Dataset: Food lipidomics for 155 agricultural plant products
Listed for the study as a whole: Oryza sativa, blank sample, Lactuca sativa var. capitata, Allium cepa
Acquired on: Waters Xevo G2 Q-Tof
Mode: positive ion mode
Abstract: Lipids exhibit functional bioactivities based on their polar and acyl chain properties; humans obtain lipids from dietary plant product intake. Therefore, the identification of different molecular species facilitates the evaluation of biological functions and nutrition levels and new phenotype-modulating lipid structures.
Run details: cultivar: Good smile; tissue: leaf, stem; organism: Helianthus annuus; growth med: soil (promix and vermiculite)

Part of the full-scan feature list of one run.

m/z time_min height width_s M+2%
754.3117 0.35 4.9e2 9 -
241.1543 0.35 4.8e2 11 -
151.1114 0.35 4.2e2 16 -
149.1332 0.39 1.6e3 13 -
245.1902 0.39 1.4e3 7 -
191.1438 0.39 1.3e3 12 -
187.0754 0.39 1.2e3 9 -
213.1630 0.39 1.1e3 13 -
777.3120 0.39 1.0e3 7 -
143.0855 0.39 8.4e2 16 -
215.1838 0.39 7.8e2 16 -
163.0726 0.39 7.6e2 14 -
105.0706 0.39 6.6e2 10 -
107.0857 0.39 5.9e2 7 -
317.2094 0.39 5.2e2 12 -
171.1500 0.39 4.1e2 20 -
281.1893 0.39 3.9e2 12 -
205.1597 0.39 3.3e2 17 -
119.0879 0.42 1.2e3 13 -
131.0842 0.42 1.1e3 11 -
367.0767 0.42 1.0e3 8 -
121.1020 0.42 9.9e2 10 -
273.2232 0.42 9.2e2 11 -
151.0728 0.42 4.9e2 15 -
123.1170 0.42 4.9e2 8 -
377.1106 0.42 3.2e2 11 -
217.1583 0.46 9.4e2 10 -
229.1944 0.46 7.7e2 10 -
177.1255 0.46 7.6e2 9 -
195.1344 0.46 7.4e2 17 -
381.2661 0.48 7.9e2 10 -
771.3248 0.48 7.4e2 5 -
181.1227 0.48 5.0e2 7 -
304.2257 0.48 4.2e2 7 -
177.0548 0.48 3.8e2 13 -
189.1646 0.49 6.0e2 12 -
347.1855 0.49 5.1e2 10 -
137.0955 0.49 4.9e2 3 -
284.1577 0.49 4.8e2 8 -
735.2938 0.49 4.4e2 10 -
155.9746 0.49 3.3e2 12 -
404.2393 0.51 1.5e3 7 -
213.1244 0.51 5.0e2 10 -
179.0701 0.51 4.2e2 19 -
179.1440 0.51 4.2e2 4 -
109.1011 0.51 3.5e2 11 -
209.0961 0.51 3.4e2 8 -
737.3814 0.51 3.3e2 5 -
719.2851 0.53 7.0e2 4 -
770.3088 0.53 4.5e2 5 -
255.1578 0.53 4.5e2 3 -
413.3117 0.53 3.5e2 4 -
345.1661 0.55 1.4e3 3 -
149.9271 0.55 8.0e2 18 -
181.1009 0.55 5.5e2 7 -
170.1295 0.55 5.1e2 14 -
738.3242 0.55 4.4e2 7 -
149.0236 0.55 3.2e2 12 -
275.1981 0.55 9.3e2 5 -
778.2994 0.55 5.8e2 12 -
487.1557 0.55 5.3e2 4 -
720.3092 0.55 5.2e2 3 -
774.3675 0.57 1.2e3 5 -
297.1674 0.57 9.4e2 5 -
489.1638 0.57 4.4e2 4 -
426.3197 0.57 3.5e2 9 -
118.0848 0.58 5.2e2 3 -
259.0995 0.58 4.2e2 3 -
199.1397 0.59 1.1e3 3 -
757.3399 0.59 5.2e2 3 -
440.3393 0.59 4.3e2 6 -
118.0908 0.59 3.4e2 8 -
177.0896 0.59 3.2e2 1 -
721.3923 0.59 3.6e2 4 -
786.3492 0.59 3.4e2 2 -
233.1526 0.60 5.9e2 7 -
131.0874 0.60 5.0e2 6 -
270.2046 0.60 1.4e3 7 -
211.1504 0.60 7.8e2 2 -
778.3149 0.60 4.9e2 2 -
189.1638 0.60 4.2e2 2 -
165.1337 0.60 3.8e2 2 -
201.1694 0.60 3.8e2 1 -
343.1604 0.60 3.8e2 4 -
257.1876 0.60 3.6e2 3 -
346.1004 0.60 3.5e2 2 -
304.2313 0.60 3.5e2 3 -
147.9312 0.61 7.7e2 2 -
737.3238 0.61 7.4e2 3 -
163.1510 0.61 4.6e2 4 -
185.1331 0.61 4.6e2 3 -
239.1809 0.61 5.8e2 3 -
185.1048 0.61 4.3e2 3 -
720.2953 0.61 3.9e2 3 -
172.1671 0.61 3.8e2 4 -
738.3131 0.61 3.7e2 3 -
619.2180 0.61 3.4e2 2 -
774.3597 0.62 9.9e2 5 -
257.2269 0.62 8.6e2 2 -
277.2139 0.62 7.2e2 7 -
249.2082 0.62 6.7e2 2 -
275.2029 0.62 6.5e2 2 -
225.1640 0.62 6.4e2 2 -
146.9818 0.62 4.0e2 5 -
249.1659 0.62 3.6e2 3 -
284.2082 0.62 3.5e2 1 -
445.2592 0.62 3.1e2 4 -
188.9621 0.62 4.2e2 2 -
302.2192 0.62 4.0e2 3 -
276.1997 0.62 3.6e2 2 -
755.3248 0.63 1.1e3 5 -
359.1135 0.63 9.0e2 3 -
778.3274 0.63 4.5e2 4 -
170.1248 0.63 3.3e2 5 -
297.1664 0.63 8.1e2 2 -
241.1923 0.63 6.6e2 1 -
197.0029 0.63 4.2e2 13 -
201.1284 0.63 3.4e2 1 -
619.2509 0.63 3.3e2 9 -
301.2159 0.63 1.4e3 7 -
225.1987 0.63 9.2e2 3 -
270.2005 0.63 8.9e2 2 -
299.1967 0.63 3.4e2 3 -
249.2026 0.63 3.3e2 2 -
225.1604 0.64 9.3e2 2 -
144.9824 0.64 8.5e2 4 -
737.3089 0.64 6.1e2 2 -
215.1814 0.64 3.2e2 2 -
249.1467 0.65 3.9e2 1 -
191.1419 0.65 3.8e2 1 -
343.2218 0.65 7.4e2 4 -
221.1933 0.66 6.3e2 5 -
172.1698 0.66 3.2e2 5 -
286.2300 0.66 9.7e2 3 -
345.1001 0.66 8.3e2 2 -
283.2071 0.66 7.8e2 2 -
719.3069 0.66 4.5e2 2 -
171.1460 0.66 3.7e2 3 -
149.1307 0.66 3.2e2 1 -
135.1155 0.66 4.1e2 1 -
147.9368 0.67 5.4e2 3 -
305.2482 0.67 1.1e3 8 -
346.2472 0.67 7.9e2 2 -
135.1201 0.67 4.7e2 2 -
344.2218 0.68 4.5e2 3 -
721.3913 0.68 3.7e2 2 -
161.1333 0.68 9.3e2 4 -
359.1472 0.68 9.3e2 2 -
189.1644 0.68 3.2e2 2 -
149.9338 0.69 6.5e2 4 -
255.2114 0.69 4.3e2 3 -
217.1567 0.69 3.4e2 3 -
181.1285 0.69 3.1e2 2 -
343.2256 0.69 9.3e2 3 -
431.1552 0.69 8.5e2 4 -
145.1011 0.69 6.0e2 5 -
231.1300 0.69 5.3e2 1 -
163.1476 0.69 4.5e2 2 -
215.1793 0.69 4.2e2 4 -
181.1205 0.69 1.1e3 6 -
177.1660 0.69 6.4e2 3 -
188.9593 0.69 5.2e2 2 -
170.1354 0.69 4.3e2 1 -
275.2061 0.69 3.2e2 1 -
229.1580 0.70 4.4e2 2 -
289.2886 0.70 4.4e2 3 -
229.1950 0.70 3.8e2 5 -
109.1035 0.70 3.4e2 1 -
135.1129 0.70 3.3e2 2 -
241.2024 0.70 3.2e2 2 -
176.1509 0.70 4.1e2 1 -
231.1439 0.70 3.8e2 3 -
157.1034 0.70 3.5e2 3 -
199.1443 0.71 7.4e2 2 -
346.2427 0.71 6.7e2 9 -
268.2191 0.71 3.9e2 3 -
187.1458 0.71 6.6e2 2 -
147.9320 0.71 6.4e2 6 -
345.0974 0.71 5.9e2 2 -
190.9591 0.71 4.8e2 2 -
147.1163 0.71 3.7e2 2 -
149.0224 0.72 4.5e2 2 -
121.1010 0.72 4.2e2 3 -
214.1501 0.72 3.8e2 2 -
429.1628 0.72 6.2e2 2 -
343.2236 0.73 1.2e3 4 -
161.1294 0.73 1.1e3 2 -
347.1857 0.73 7.3e2 1 -
199.1514 0.73 4.2e2 6 -
380.3087 0.73 3.7e2 2 -
213.1518 0.73 1.3e3 2 -
247.1299 0.73 5.7e2 4 -
149.1350 0.73 3.4e2 2 -
201.1632 0.74 5.8e2 5 -
270.2292 0.74 1.4e3 4 -
213.1489 0.74 1.1e3 3 -
259.2428 0.74 5.2e2 2 -
202.1250 0.75 4.9e2 2 -
163.1503 0.75 4.6e2 2 -
228.0667 0.75 4.1e2 2 -
